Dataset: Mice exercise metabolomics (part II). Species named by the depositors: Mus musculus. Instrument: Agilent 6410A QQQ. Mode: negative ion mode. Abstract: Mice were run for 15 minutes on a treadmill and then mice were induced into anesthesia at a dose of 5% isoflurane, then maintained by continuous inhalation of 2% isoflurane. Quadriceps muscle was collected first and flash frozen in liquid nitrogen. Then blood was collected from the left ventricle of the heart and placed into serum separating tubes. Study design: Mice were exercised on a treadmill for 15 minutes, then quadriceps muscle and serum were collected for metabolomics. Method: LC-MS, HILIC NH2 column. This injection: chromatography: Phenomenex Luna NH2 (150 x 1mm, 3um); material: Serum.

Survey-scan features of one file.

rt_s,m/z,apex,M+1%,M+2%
872,188.906,1.7e3,-,-
872,388.131,1.1e3,-,-
872,384.732,9.2e2,-,-
872,306.773,9.1e2,-,-
873,292.830,1.3e3,-,-
873,293.036,1.1e3,-,-
874,312.797,1.5e3,-,-
874,196.928,1.1e3,-,-
876,108.905,2.4e3,-,-
876,294.823,1.4e3,-,-
878,156.917,1.2e3,-,-
878,246.816,9.2e2,-,-
879,156.993,2.4e3,-,-
879,110.902,2.4e3,-,-
879,116.964,1.8e3,-,-
879,210.923,9.4e2,-,-
881,206.871,9.2e2,-,-
882,238.863,1.8e3,-,-
882,263.049,1.0e3,-,-
884,132.941,3.2e3,-,-
884,134.935,1.3e3,-,-
885,134.931,1.3e3,-,-
885,246.820,8.9e2,-,-
886,230.848,1.8e3,-,-
887,312.796,1.8e3,-,-
887,302.784,1.4e3,-,-
887,90.940,9.8e2,-,-
888,310.797,2.6e3,-,-
888,384.734,1.2e3,-,-
888,171.141,1.1e3,-,-
890,238.863,1.9e3,-,-
890,239.039,1.8e3,-,-
890,192.959,1.2e3,-,-
890,366.764,1.1e3,-,-
890,256.238,1.0e3,-,-
890,276.992,8.7e2,-,-
891,292.830,1.5e3,-,-
891,172.884,1.3e3,-,-
891,386.727,1.0e3,-,-
892,72.972,1.4e3,-,-
892,384.730,1.1e3,-,-
893,59.017,4.5e3,-,-
893,114.928,1.5e3,-,-
893,176.048,1.3e3,-,-
893,320.752,8.7e2,-,-
894,368.758,1.3e3,-,-
894,250.984,9.4e2,-,-
895,94.984,1.1e3,-,-
896,344.786,9.9e2,-,-
896,248.814,9.6e2,-,-
897,274.057,1.4e3,-,-
897,386.729,8.9e2,-,-
898,302.785,1.3e3,-,-
899,171.144,1.1e3,-,-
899,489.281,1.0e3,-,-
900,261.058,1.5e3,-,-
900,112.899,1.3e3,-,-
900,168.915,9.1e2,-,-
900,320.750,8.6e2,-,-
901,60.996,2.2e3,-,-
901,228.849,1.3e3,-,-
901,206.871,8.8e2,-,-
902,208.938,1.5e3,-,-
903,283.265,1.8e3,-,-
903,134.931,1.2e3,-,-
903,327.016,9.3e2,-,-
906,635.358,8.7e2,-,-
908,263.050,9.4e2,-,-
909,177.042,9.5e2,-,-
910,470.257,1.5e3,-,-
910,331.110,1.4e3,-,-
911,493.894,2.8e3,-,-
911,288.070,2.6e3,-,-
911,403.988,1.7e3,-,-
911,421.958,1.3e3,-,-
911,567.827,1.2e3,-,-
911,114.985,1.1e3,-,-
911,366.021,1.1e3,-,-
911,529.855,9.9e2,-,-
911,531.848,9.8e2,-,-
911,635.142,9.3e2,-,-
912,689.073,3.8e3,25,27
912,143.049,3.1e3,-,-
912,487.286,3.0e3,-,-
912,491.899,2.3e3,24,-
912,546.209,2.2e3,49,-
912,727.029,2.2e3,-,-
912,455.922,1.8e3,-,-
912,380.011,1.6e3,-,-
912,228.102,1.6e3,-,-
912,457.917,1.4e3,-,-
912,1093.420,1.4e3,-,-
912,477.919,1.2e3,-,-
912,366.016,1.1e3,-,-
912,160.011,1.0e3,-,-
912,529.291,9.6e2,-,-
912,802.955,9.4e2,-,-
912,565.833,9.3e2,-,-
912,515.286,8.9e2,-,-
913,304.065,1.5e3,-,-
913,495.888,1.2e3,-,-
913,143.110,1.2e3,-,-
913,134.932,1.1e3,-,-
913,260.090,1.1e3,-,-
913,673.101,1.0e3,-,-
913,800.962,9.4e2,-,-
913,210.091,9.3e2,-,-
914,177.039,1.2e3,-,-
914,141.019,9.0e2,-,-
914,197.053,8.8e2,-,-
915,401.993,2.5e3,30,-
915,254.075,1.6e3,-,-
915,210.927,1.6e3,-,-
915,330.077,9.1e2,-,-
915,228.849,8.9e2,-,-
916,154.917,3.1e3,-,-
916,331.106,1.4e3,-,-
916,418.972,1.3e3,-,-
916,475.924,1.2e3,-,-
916,273.096,1.1e3,-,-
916,238.863,9.6e2,-,-
917,258.924,1.1e3,-,-
917,276.052,1.1e3,-,-
917,339.040,9.6e2,-,-
917,488.281,9.5e2,-,-
917,752.124,9.3e2,-,-
917,420.965,9.1e2,-,-
918,714.166,2.6e3,26,-
918,274.055,2.0e3,-,-
918,283.266,1.9e3,-,-
918,489.279,1.5e3,-,-
918,263.055,1.1e3,-,-
919,318.080,1.0e3,-,-
920,503.275,1.3e3,-,-
920,114.930,1.0e3,-,-
921,157.126,1.9e3,-,-
921,199.808,1.6e3,-,-
921,171.140,1.0e3,-,-
922,388.134,9.7e2,-,-
922,513.298,9.0e2,-,-
922,199.172,8.7e2,-,-
922,501.266,8.7e2,-,-
923,195.812,2.6e3,-,-
923,208.936,2.6e3,-,-
923,160.844,2.0e3,-,-
923,459.263,1.3e3,-,-
924,445.234,1.6e3,46,-
924,310.796,1.1e3,-,-
926,206.871,8.6e2,-,-
927,197.810,3.4e3,-,-
927,162.840,2.0e3,-,-
927,343.215,1.4e3,-,-
927,116.960,1.1e3,-,-
928,248.047,1.8e3,-,-
928,114.927,1.2e3,-,-
928,285.103,1.1e3,-,-
928,172.882,1.1e3,-,-
928,193.056,9.1e2,-,-
928,187.101,9.0e2,-,-
929,404.208,1.3e3,-,-
929,176.045,1.2e3,-,-
929,318.076,1.1e3,-,-
930,389.182,2.2e3,-,-
931,208.939,3.1e3,-,-
931,195.814,2.5e3,-,-
931,315.187,2.1e3,-,-
931,375.170,1.7e3,-,-
931,470.261,1.5e3,-,-
932,318.079,1.1e3,-,-
933,345.091,1.6e3,-,-
933,331.106,9.9e2,-,-
934,263.054,9.9e2,-,-
934,329.096,8.7e2,-,-
935,283.269,2.3e3,-,-
935,339.036,1.6e3,-,-
935,162.844,1.4e3,-,-
935,114.985,9.5e2,-,-
935,285.110,9.0e2,-,-
936,232.927,4.1e3,-,-
936,250.984,1.3e3,-,-
936,136.939,1.1e3,-,-
937,287.152,9.4e2,-,-
938,138.946,1.5e3,-,-
938,136.895,1.4e3,-,-
939,197.810,2.9e3,-,-
939,261.059,1.8e3,-,-
939,108.904,1.5e3,-,-
939,503.276,1.2e3,-,-
940,259.125,1.5e3,-,-
940,341.033,9.1e2,-,-
940,316.067,8.6e2,-,-
941,325.021,2.5e3,19,-
941,162.841,1.4e3,-,-
941,259.129,1.4e3,-,-
941,156.990,1.4e3,-,-
941,331.110,1.1e3,-,-
941,309.101,8.9e2,-,-
942,203.068,8.8e2,-,-
943,286.913,2.8e3,-,-
943,245.112,1.5e3,-,-
